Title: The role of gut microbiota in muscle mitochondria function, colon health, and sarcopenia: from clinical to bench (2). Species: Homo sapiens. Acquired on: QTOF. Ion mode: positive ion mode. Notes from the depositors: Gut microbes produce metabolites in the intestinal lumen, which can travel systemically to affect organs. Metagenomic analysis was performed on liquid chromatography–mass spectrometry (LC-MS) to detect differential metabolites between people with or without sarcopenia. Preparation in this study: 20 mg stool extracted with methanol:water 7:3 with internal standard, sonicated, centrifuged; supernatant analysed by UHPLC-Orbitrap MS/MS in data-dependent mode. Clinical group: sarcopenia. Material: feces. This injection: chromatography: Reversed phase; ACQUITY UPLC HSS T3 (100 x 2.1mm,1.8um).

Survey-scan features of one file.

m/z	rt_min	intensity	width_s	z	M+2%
792.937	4.48	7.6e2	3	2	-
795.416	4.48	4.1e2	4	2	-
99.979	4.48	3.2e2	11	-	-
279.119	4.48	2.8e2	2	-	-
236.147	4.49	1.5e3	3	-	-
220.127	4.49	1.1e3	3	-	-
275.109	4.49	1.1e3	3	-	-
529.312	4.49	6.4e2	3	3	-
176.103	4.49	5.8e2	3	-	-
163.093	4.49	4.1e2	2	-	-
102.969	4.49	3.3e2	4	-	-
611.341	4.50	9.8e2	6	-	-
297.168	4.50	3.3e2	6	-	-
306.264	4.51	5.3e2	3	-	-
355.164	4.51	3.7e2	6	-	-
543.988	4.52	6.8e2	4	3	-
814.950	4.52	6.6e2	3	2	-
542.336	4.52	5.3e2	4	3	-
817.429	4.52	4.0e2	2	-	-
809.441	4.52	9.7e2	4	2	-
383.203	4.52	3.7e2	6	-	-
489.245	4.54	5.1e2	2	-	-
255.159	4.54	3.6e2	8	-	-
363.184	4.54	2.9e2	3	-	-
330.264	4.54	2.8e2	4	-	-
831.454	4.55	8.8e2	3	2	-
558.664	4.55	7.4e2	3	3	-
557.012	4.55	6.2e2	3	3	-
836.964	4.55	4.8e2	4	2	-
607.311	4.55	4.5e2	5	-	-
388.175	4.55	3.9e2	4	-	-
279.157	4.55	3.5e2	12	-	-
560.316	4.55	3.2e2	3	-	-
256.964	4.56	8.5e2	10	-	-
367.211	4.56	6.5e2	8	-	-
490.243	4.56	4.2e2	2	-	-
339.178	4.56	3.5e2	3	-	-
251.125	4.56	3.3e2	4	-	-
113.060	4.56	3.1e2	4	-	-
610.330	4.56	2.6e2	3	-	-
571.688	4.57	5.6e2	5	3	-
221.116	4.57	3.1e2	2	-	-
349.175	4.57	8.7e2	5	-	-
573.338	4.57	7.5e2	5	3	-
227.127	4.57	4.6e2	9	-	-
602.689	4.57	4.4e2	2	-	-
87.044	4.57	4.2e2	10	-	-
374.289	4.57	3.1e2	4	-	-
95.085	4.57	3.1e2	8	-	-
365.193	4.57	2.8e2	6	-	-
351.191	4.58	1.2e3	3	-	-
373.173	4.58	1.1e3	11	-	-
371.157	4.58	8.7e2	4	-	-
196.097	4.58	6.9e2	3	-	-
853.467	4.58	6.1e2	4	2	-
317.149	4.58	5.1e2	5	-	-
184.096	4.58	4.6e2	4	-	-
181.122	4.58	4.6e2	17	-	-
858.976	4.58	3.8e2	3	-	-
108.082	4.58	3.2e2	3	-	-
574.991	4.58	3.1e2	2	3	-
301.118	4.59	9.6e2	4	-	-
355.127	4.59	8.0e2	2	-	-
253.143	4.59	4.5e2	18	-	-
588.015	4.59	4.2e2	7	3	-
175.006	4.60	1.1e3	4	-	-
168.102	4.60	1.0e3	4	-	-
691.328	4.60	6.9e2	2	-	-
216.033	4.61	1.4e3	4	-	-
873.002	4.61	1.4e3	4	2	-
301.154	4.61	1.2e3	3	-	-
194.081	4.61	1.2e3	3	-	-
166.087	4.61	1.1e3	3	-	-
663.334	4.61	9.8e2	2	-	-
377.170	4.61	9.6e2	3	-	-
235.027	4.61	9.5e2	3	-	-
151.096	4.61	7.9e2	4	-	-
689.313	4.61	7.5e2	3	-	-
333.041	4.61	5.4e2	2	-	-
875.479	4.61	5.3e2	6	2	-
667.332	4.61	4.8e2	2	-	-
349.199	4.61	3.6e2	14	-	-
343.162	4.62	1.0e3	3	-	-
675.277	4.62	8.3e2	2	-	-
621.327	4.62	6.6e2	3	-	-
257.009	4.62	5.4e2	4	-	-
148.076	4.62	4.6e2	2	-	-
245.115	4.62	3.2e2	3	-	-
415.316	4.62	3.1e2	2	-	-
180.102	4.62	7.7e2	6	-	-
224.187	4.62	3.7e2	2	-	-
897.494	4.62	3.5e2	3	-	-
133.086	4.62	3.0e2	2	-	-
325.153	4.63	6.7e2	3	-	-
602.691	4.63	3.8e2	2	3	-
892.538	4.64	1.3e3	3	2	-
895.017	4.64	1.1e3	3	2	-
369.223	4.64	1.1e3	4	-	-
410.157	4.64	7.4e2	4	-	-
775.340	4.64	7.4e2	3	-	-
532.264	4.64	5.1e2	2	-	-
645.324	4.64	4.4e2	2	-	-
601.372	4.64	4.4e2	3	-	-
81.070	4.64	3.8e2	16	-	-
173.962	4.64	3.5e2	4	-	-
225.148	4.64	3.3e2	3	-	-
269.137	4.64	3.0e2	2	-	-
565.367	4.64	2.4e2	2	-	-
346.258	4.65	4.8e2	6	-	-
370.165	4.65	4.6e2	2	-	-
878.427	4.66	1.2e3	2	1	-
917.027	4.66	7.3e2	4	2	-
617.364	4.66	4.6e2	2	3	-
200.128	4.66	3.6e2	2	-	-
197.117	4.66	3.2e2	2	-	-
281.174	4.66	2.7e2	3	-	-
113.060	4.66	2.4e2	3	-	-
299.164	4.67	1.3e3	2	-	-
507.235	4.67	1.3e3	2	1	-
451.268	4.67	9.2e2	2	-	-
213.128	4.67	9.0e2	2	-	-
335.159	4.67	8.3e2	2	-	-
914.550	4.67	8.0e2	4	2	-
239.143	4.67	7.3e2	2	-	-
408.165	4.67	6.0e2	2	-	-
347.195	4.67	5.0e2	2	-	-
629.267	4.67	4.2e2	6	-	-
589.300	4.68	1.5e3	4	1	-
205.060	4.68	6.1e2	2	-	-
183.078	4.69	8.3e2	3	-	-
155.047	4.69	6.0e2	2	-	-
936.564	4.69	3.9e2	5	2	-
127.015	4.69	3.4e2	2	-	-
939.042	4.70	4.3e2	6	2	-
631.282	4.71	1.0e3	6	1	-
316.143	4.71	4.3e2	3	-	-
519.295	4.72	9.5e2	5	1	-
625.357	4.73	1.3e3	7	1	-
267.121	4.73	5.4e2	3	-	-
633.296	4.73	4.2e2	6	-	-
357.141	4.74	1.1e3	3	-	-
341.147	4.75	1.5e3	3	-	-
336.253	4.75	4.3e2	2	-	-
521.310	4.76	6.2e2	6	-	-
467.263	4.76	4.0e2	2	-	-
130.159	4.76	3.3e2	4	-	-
621.327	4.77	1.3e3	7	1	-
637.320	4.80	3.8e2	4	-	-
359.134	4.81	6.3e2	2	-	-
663.333	4.81	5.7e2	2	-	-
343.128	4.81	2.8e2	2	-	-
301.154	4.81	3.9e2	6	-	-
180.102	4.82	6.1e2	5	-	-
305.184	4.83	4.2e2	3	-	-
418.212	4.83	3.0e2	6	-	-
95.085	4.83	2.3e2	3	-	-
341.192	4.84	4.2e2	2	-	-
420.227	4.84	3.2e2	5	-	-
502.254	4.85	1.1e3	4	1	-
524.236	4.85	6.2e2	4	-	-
472.243	4.85	5.6e2	7	-	-
450.295	4.85	4.5e2	4	-	-
266.102	4.85	4.2e2	2	-	-
267.157	4.85	2.9e2	4	-	-
181.123	4.86	4.2e2	25	-	-
173.961	4.86	3.9e2	10	-	-
330.263	4.86	3.8e2	2	-	-
369.224	4.88	4.0e2	6	-	-
99.980	4.88	3.6e2	17	-	-
187.064	4.88	3.3e2	13	-	-
405.177	4.90	7.8e2	2	-	-
755.416	4.90	7.6e2	2	-	-
393.224	4.90	5.8e2	4	-	-
107.070	4.90	4.4e2	51	-	-
470.308	4.91	6.4e2	7	-	-
753.400	4.91	9.7e2	2	-	-
494.226	4.91	3.9e2	6	-	-
240.123	4.92	5.7e2	3	-	-
373.173	4.92	4.2e2	10	-	-
351.190	4.93	8.4e2	4	-	-
336.253	4.93	5.1e2	7	-	-
194.081	4.93	4.8e2	3	-	-
232.094	4.94	1.0e3	5	-	-
665.351	4.94	5.9e2	2	-	-
94.041	4.95	3.9e2	15	-	-
197.117	4.95	3.7e2	3	-	-
102.969	4.95	3.1e2	11	-	-
255.065	4.96	8.0e2	3	-	-
335.159	4.96	4.6e2	6	-	-
308.222	4.96	3.6e2	3	-	-
235.131	4.98	5.5e2	38	-	-
375.189	4.98	4.7e2	7	-	-
611.341	4.98	3.6e2	9	-	-
173.961	4.98	2.9e2	5	-	-
622.330	4.99	4.3e2	4	-	-
255.159	4.99	3.0e2	3	-	-
229.048	5.00	4.0e2	3	-	-
155.974	5.00	2.8e2	3	-	-
195.138	5.01	7.4e2	29	-	-
609.326	5.01	5.3e2	16	-	-
420.226	5.01	2.7e2	3	-	-
257.080	5.01	8.4e2	4	-	-
195.117	5.01	7.1e2	3	-	-
489.226	5.01	5.7e2	2	-	-
589.315	5.01	5.3e2	9	-	-
169.101	5.01	4.2e2	2	-	-
450.294	5.01	3.3e2	3	-	-
127.076	5.01	3.2e2	4	-	-
277.141	5.01	3.1e2	6	-	-
281.153	5.02	1.0e3	2	-	-
221.133	5.02	6.0e2	3	-	-
414.155	5.02	5.5e2	2	-	-
299.164	5.02	5.2e2	3	-	-
237.148	5.03	4.9e2	59	-	-
211.133	5.03	4.0e2	24	-	-
293.136	5.03	4.0e2	4	-	-
399.320	5.03	3.7e2	3	-	-
249.147	5.03	3.1e2	5	-	-
305.176	5.04	3.2e2	7	-	-
187.064	5.04	2.9e2	3	-	-
309.205	5.05	7.4e2	34	-	-
396.272	5.05	6.0e2	6	-	-
339.178	5.05	3.0e2	5	-	-
265.141	5.06	4.0e2	26	-	-
329.149	5.06	3.2e2	2	-	-
349.198	5.06	5.4e2	24	-	-
94.041	5.07	4.3e2	9	-	-
544.299	5.07	3.8e2	3	-	-
82.998	5.07	3.4e2	15	-	-
193.122	5.07	3.3e2	6	-	-
355.163	5.08	7.0e2	3	-	-
209.104	5.08	6.7e2	2	-	-
99.980	5.08	3.5e2	4	-	-
363.178	5.08	2.6e2	3	-	-
253.142	5.09	5.6e2	14	-	-
633.291	5.09	4.2e2	3	-	-
301.155	5.09	4.0e2	3	-	-
565.369	5.09	3.1e2	14	-	-
342.227	5.10	4.5e2	47	-	-
297.168	5.10	4.2e2	11	-	-
452.311	5.11	1.0e3	13	-	-
489.245	5.11	8.8e2	3	-	-
467.263	5.11	8.3e2	3	-	-
225.148	5.11	6.4e2	23	-	-
375.189	5.11	3.1e2	3	-	-
418.211	5.11	2.7e2	6	-	-
319.190	5.11	5.2e2	2	-	-
453.285	5.11	4.6e2	3	-	-
353.206	5.11	3.6e2	2	-	-
369.225	5.12	3.2e2	11	-	-
104.993	5.12	2.6e2	7	-	-
321.169	5.13	3.6e2	15	-	-
543.295	5.14	1.3e3	4	1	-
114.064	5.14	6.1e2	3	-	-
383.167	5.14	6.0e2	3	-	-
491.260	5.14	5.4e2	4	-	-
383.202	5.14	3.4e2	8	-	-
309.167	5.14	3.1e2	10	-	-
306.091	5.15	1.5e3	3	-	-
162.031	5.15	9.3e2	3	-	-
98.070	5.15	7.8e2	3	-	-
345.050	5.16	5.5e2	3	-	-
347.160	5.16	4.1e2	3	-	-
82.998	5.16	3.9e2	6	-	-
607.346	5.16	9.5e2	3	-	-
347.183	5.16	4.5e2	81	-	-
102.969	5.16	2.7e2	3	-	-
331.165	5.17	8.8e2	3	1	-
605.330	5.17	4.8e2	4	-	-
305.174	5.17	3.7e2	4	-	-
301.154	5.17	3.6e2	3	-	-
416.352	5.17	3.5e2	3	-	-
393.274	5.18	9.3e2	4	1	-
577.336	5.18	7.6e2	7	1	-
609.361	5.18	4.2e2	3	-	-
295.151	5.18	4.0e2	23	-	-
401.337	5.19	1.4e3	3	1	-
627.277	5.19	5.4e2	6	-	-
377.280	5.19	5.1e2	2	-	-
339.178	5.19	3.6e2	7	-	-
515.281	5.19	3.1e2	5	-	-
113.060	5.19	3.1e2	19	-	-
345.144	5.21	4.8e2	2	-	-
251.125	5.21	3.3e2	13	-	-
443.180	5.21	3.2e2	2	-	-
262.981	5.21	3.1e2	5	-	-
187.064	5.21	3.1e2	4	-	-
606.298	5.21	2.9e2	3	-	-
387.189	5.21	1.2e3	3	-	-
266.102	5.21	7.1e2	4	-	-
267.157	5.21	4.9e2	44	-	-
281.174	5.21	4.3e2	71	-	-
351.215	5.21	2.6e2	3	-	-
399.320	5.22	4.1e2	2	-	-
127.076	5.22	3.5e2	6	-	-
605.295	5.23	8.0e2	7	-	-
99.980	5.23	3.8e2	8	-	-
489.245	5.23	3.5e2	4	-	-
449.253	5.24	9.7e2	3	-	-
397.306	5.24	4.7e2	3	-	-
471.235	5.24	4.3e2	2	-	-
253.180	5.24	2.6e2	3	-	-
211.169	5.25	4.1e2	22	-	-
393.225	5.25	3.8e2	2	-	-
603.281	5.25	3.5e2	3	-	-
295.151	5.26	5.3e2	11	-	-
186.118	5.26	3.1e2	10	-	-
249.148	5.27	6.2e2	7	-	-
399.191	5.27	3.7e2	5	-	-
365.193	5.28	6.8e2	46	-	-
625.357	5.28	6.6e2	2	-	-
409.183	5.28	5.5e2	3	-	-
231.141	5.28	4.9e2	2	-	-
325.154	5.28	4.8e2	2	-	-
383.202	5.28	4.1e2	25	-	-
561.339	5.28	2.4e2	4	-	-
343.141	5.29	8.0e2	2	-	-
251.163	5.29	5.0e2	59	-	-
138.092	5.29	4.3e2	2	-	-
381.187	5.29	3.0e2	17	-	-
338.967	5.29	2.9e2	10	-	-
309.087	5.30	1.1e3	4	-	-
343.162	5.30	3.9e2	3	-	-
563.353	5.30	3.7e2	21	-	-
94.041	5.30	3.5e2	19	-	-
629.293	5.31	1.3e3	8	1	-
397.182	5.31	6.4e2	4	-	-
345.180	5.31	6.1e2	3	-	-
283.190	5.31	3.7e2	11	-	-
363.184	5.31	2.8e2	3	-	-
95.085	5.32	4.3e2	55	-	-
569.308	5.33	8.1e2	6	-	-
200.164	5.33	6.1e2	13	-	-
491.261	5.33	6.1e2	2	-	-
405.177	5.33	5.1e2	2	-	-
232.094	5.33	4.8e2	2	-	-
99.980	5.33	3.5e2	10	-	-
381.311	5.35	4.2e2	3	-	-
333.181	5.36	5.7e2	4	-	-
571.323	5.37	8.8e2	4	-	-
448.305	5.37	5.9e2	3	-	-
241.098	5.37	3.7e2	2	-	-
401.337	5.38	4.9e2	7	-	-
335.160	5.38	3.5e2	2	-	-
104.993	5.38	2.7e2	10	-	-
609.325	5.39	4.7e2	14	-	-
292.227	5.40	7.1e2	4	-	-
216.195	5.41	3.9e2	2	-	-
211.169	5.41	2.8e2	5	-	-
367.209	5.42	1.0e3	6	-	-
477.248	5.42	7.3e2	3	-	-
193.122	5.42	2.5e2	6	-	-
130.159	5.43	1.1e3	6	-	-
395.290	5.44	7.7e2	3	-	-
577.336	5.44	6.4e2	6	-	-
393.225	5.44	3.0e2	3	-	-
425.251	5.45	6.7e2	8	-	-
273.160	5.45	4.8e2	2	-	-
363.187	5.45	3.4e2	2	-	-
127.075	5.45	3.2e2	6	-	-
309.168	5.45	2.7e2	3	-	-
563.354	5.46	3.1e2	12	-	-
381.187	5.47	3.0e2	6	-	-
339.178	5.47	2.7e2	5	-	-
187.064	5.47	2.6e2	3	-	-
210.113	5.48	1.2e3	3	-	-
579.351	5.48	5.5e2	14	-	-
357.178	5.48	3.4e2	2	-	-
303.170	5.48	3.0e2	3	-	-
113.060	5.48	3.0e2	3	-	-
255.159	5.49	3.7e2	30	-	-
375.191	5.49	3.2e2	6	-	-
369.224	5.50	7.7e2	4	-	-
334.294	5.50	4.9e2	4	-	-
411.198	5.51	1.5e3	4	-	-
317.150	5.51	1.5e3	4	1	-
609.325	5.51	5.5e2	4	-	-
345.158	5.51	4.2e2	2	-	-
334.274	5.51	3.6e2	2	-	-
182.117	5.52	1.2e3	3	-	-
635.375	5.52	9.5e2	2	-	-
449.252	5.52	4.2e2	3	-	-
389.216	5.54	6.0e2	3	-	-
265.141	5.54	3.6e2	13	-	-
82.998	5.54	2.7e2	6	-	-
295.152	5.54	2.7e2	3	-	-
240.123	5.55	6.5e2	3	-	-
267.196	5.55	6.3e2	54	-	-
321.169	5.55	4.0e2	34	-	-
187.064	5.55	3.5e2	5	-	-
360.238	5.55	5.4e2	67	-	-
127.076	5.57	2.7e2	3	-	-
81.070	5.58	7.5e2	7	-	-
175.111	5.58	3.9e2	2	-	-
475.266	5.59	1.4e3	3	1	-
147.117	5.59	8.4e2	3	-	-
165.127	5.59	7.6e2	3	-	-
267.099	5.59	7.4e2	3	-	-
475.232	5.59	6.2e2	2	-	-
300.156	5.59	3.5e2	2	-	-
